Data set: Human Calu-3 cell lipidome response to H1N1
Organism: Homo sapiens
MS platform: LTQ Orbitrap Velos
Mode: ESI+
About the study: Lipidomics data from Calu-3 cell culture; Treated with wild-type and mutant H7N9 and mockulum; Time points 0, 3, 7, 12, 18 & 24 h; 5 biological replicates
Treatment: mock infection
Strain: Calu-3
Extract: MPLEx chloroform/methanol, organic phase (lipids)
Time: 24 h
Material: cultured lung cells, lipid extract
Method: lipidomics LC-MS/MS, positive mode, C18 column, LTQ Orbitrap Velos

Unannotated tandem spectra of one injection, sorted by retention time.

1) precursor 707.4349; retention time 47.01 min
strong (>30%): 184.073
medium (5-30%): 97.076 185.077 186.078

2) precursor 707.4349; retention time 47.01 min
strong (>30%): 183.995 690.400
medium (5-30%): 185.007 185.995 609.616 693.401
weak (<5%): 187.116 378.365 526.643 551.581 560.427 587.680 660.529 664.764 675.152 691.261

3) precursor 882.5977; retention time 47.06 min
strong (>30%): 793.612 850.453 864.787
medium (5-30%): 283.952 600.693 866.888

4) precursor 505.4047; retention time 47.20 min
strong (>30%): 313.957 351.287 461.175 469.301 470.979 486.198
medium (5-30%): 189.129 250.241

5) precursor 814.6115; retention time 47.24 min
strong (>30%): 184.109 596.479 716.440 784.963 796.823
medium (5-30%): 510.580 520.411 529.592 597.506 681.570 696.186 779.968 794.689

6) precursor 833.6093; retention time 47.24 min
strong (>30%): 184.073
medium (5-30%): 185.077 186.077

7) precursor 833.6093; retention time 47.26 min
strong (>30%): 183.957 185.014 464.141 505.294 815.536 816.568
medium (5-30%): 335.346 465.107 571.243

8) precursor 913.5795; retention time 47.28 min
strong (>30%): 184.073 283.019 313.254 341.305 369.278 653.547
medium (5-30%): 185.132 199.148 227.178 284.021 285.022 295.243 329.253 359.355 387.288 603.516 631.552 913.568

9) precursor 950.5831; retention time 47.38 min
strong (>30%): 690.542
medium (5-30%): 369.211 593.256 610.313 611.384 667.310 689.585 691.473 692.214 708.495 756.598 788.462 808.039 932.722
weak (<5%): 341.269 461.294 709.516 870.074

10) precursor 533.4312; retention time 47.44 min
strong (>30%): 473.335 477.258 516.407
medium (5-30%): 125.015 266.007 317.051

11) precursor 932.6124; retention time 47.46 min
strong (>30%): 286.990
medium (5-30%): 140.062 184.073 201.047 267.954 279.815 289.300 531.104 658.296 662.576 726.678 881.480 910.068 913.913

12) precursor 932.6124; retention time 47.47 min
strong (>30%): 287.043 627.595 914.552
medium (5-30%): 268.943 288.065 360.223 605.390 668.782 690.065 700.656 786.722 831.674 872.833 873.641 874.871 900.617 903.116 915.574

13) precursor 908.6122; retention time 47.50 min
strong (>30%): 286.942 649.531 908.602
medium (5-30%): 283.021 355.162 603.502 625.392 627.450 648.614 821.689 849.806 852.593 890.715
weak (<5%): 288.314 578.674 729.604 855.640 891.519

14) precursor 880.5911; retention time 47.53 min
strong (>30%): 793.625 821.796 862.911 880.600
medium (5-30%): 387.297 444.354 492.338 626.558 709.610 749.947 762.549 820.630 864.347
weak (<5%): 184.164 273.153 598.205 669.309 844.497

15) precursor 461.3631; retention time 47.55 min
strong (>30%): 141.136 155.142 289.202 303.213 307.167
medium (5-30%): 85.121 149.018 321.290 419.179 426.031
weak (<5%): 208.896 224.153 270.295 288.007 301.874 339.153 360.369 445.259

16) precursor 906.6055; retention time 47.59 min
strong (>30%): 286.981 429.089 627.353 862.994 870.780 888.670 889.722
medium (5-30%): 221.101 383.205 413.116 506.283 531.452 595.453 603.643 740.485 762.818 846.739 892.650

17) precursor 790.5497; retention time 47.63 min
strong (>30%): 183.974 605.525
medium (5-30%): 603.508 604.555 772.633
weak (<5%): 649.586 692.518 790.552

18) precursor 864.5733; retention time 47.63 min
strong (>30%): 184.058 679.402 681.535 846.600
medium (5-30%): 563.796 582.616 604.792 607.596 609.553 658.887 667.582 748.822 779.514 804.669 805.622 820.463 821.482 847.691

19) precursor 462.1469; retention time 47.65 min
strong (>30%): 342.018 359.028 360.029 430.088
medium (5-30%): 121.083 149.045 193.036 201.207 223.062 341.018 378.684 401.031 429.667

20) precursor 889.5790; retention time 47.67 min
strong (>30%): 627.599 629.609 647.536 871.650
medium (5-30%): 270.339 286.015 421.425 495.267 549.265 605.409 628.640 630.774 704.725 791.612 802.757 829.627 831.508 857.959

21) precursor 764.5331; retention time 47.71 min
strong (>30%): 666.577
medium (5-30%): 183.999 509.432 577.644 579.686 623.598
weak (<5%): 667.615 705.617

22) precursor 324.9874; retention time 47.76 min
strong (>30%): 324.987
weak (<5%): 309.963 310.962

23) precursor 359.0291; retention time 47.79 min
strong (>30%): 134.102 189.058 269.260 271.043 295.287 316.973 323.199 327.377 342.184 348.038
medium (5-30%): 231.081 257.086 299.118 303.206 316.287

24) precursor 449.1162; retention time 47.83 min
strong (>30%): 345.014 361.026 362.026 363.023
medium (5-30%): 94.033 128.168 144.885 149.045 151.041 153.139 169.053 212.755 222.895 227.040 343.015 344.015 357.281 433.078

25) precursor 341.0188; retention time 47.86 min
strong (>30%): 324.987 341.018

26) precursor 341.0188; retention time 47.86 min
strong (>30%): 324.872 325.950
medium (5-30%): 281.160 285.268 323.323
weak (<5%): 123.112

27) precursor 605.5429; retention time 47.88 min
strong (>30%): 313.269 314.354 315.267 341.383 342.290 343.293
medium (5-30%): 135.049 245.881 247.284 265.296 266.292 267.294 320.309 322.367 339.297 340.323 531.545 549.547

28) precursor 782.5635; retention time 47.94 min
strong (>30%): 184.008
medium (5-30%): 185.040 558.365 665.860 723.618 728.814 739.702 745.882 764.581
weak (<5%): 526.910 542.529 599.271 684.286 737.220 755.342

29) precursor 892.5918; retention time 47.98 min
strong (>30%): 277.047 505.359 586.466 610.145 693.380 707.529 709.423 710.192 795.015 830.489 833.455 846.643 866.053
medium (5-30%): 411.332 572.541 598.480 608.433 822.616

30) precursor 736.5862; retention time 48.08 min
strong (>30%): 184.011 639.469
medium (5-30%): 482.392 595.500
